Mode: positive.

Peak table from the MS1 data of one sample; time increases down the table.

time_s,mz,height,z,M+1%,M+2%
966,512.518,3.0e1,-,-,-
966,537.503,2.8e1,-,-,-
966,856.522,1.2e1,-,-,-
966,101.510,1.0e1,-,-,-
966,591.560,4.1e1,-,-,-
966,574.517,3.8e1,-,-,-
966,581.578,3.1e1,-,-,-
966,901.533,2.1e1,-,-,-
967,608.606,6.0e1,-,-,-
967,616.580,4.3e1,-,-,-
967,553.549,4.2e1,-,-,-
967,676.662,4.1e1,-,-,-
967,548.513,3.6e1,-,-,-
967,589.535,3.1e1,-,-,-
967,528.426,2.9e1,-,-,-
967,105.957,1.2e1,-,-,-
967,110.021,1.1e1,-,-,-
967,576.542,5.3e1,-,-,-
967,650.643,3.9e1,-,-,-
967,572.492,3.7e1,-,-,-
967,607.588,3.4e1,-,-,-
967,546.502,2.8e1,-,-,-
967,649.645,2.8e1,-,-,-
967,113.015,2.5e1,-,-,-
967,527.526,1.7e1,-,-,-
968,136.020,1.5e1,-,-,-
968,182.964,3.7e1,-,-,-
968,357.264,3.3e1,-,-,-
968,534.503,3.0e1,-,-,-
968,688.678,2.6e1,-,-,-
968,570.605,1.8e1,-,-,-
969,146.979,4.1e1,-,-,-
969,638.660,3.9e1,-,-,-
969,569.579,2.9e1,-,-,-
969,589.551,2.6e1,-,-,-
969,716.684,1.9e1,-,-,-
969,466.417,1.7e1,-,-,-
969,495.463,1.3e1,-,-,-
969,621.395,1.2e1,-,-,-
969,582.586,5.8e1,-,-,-
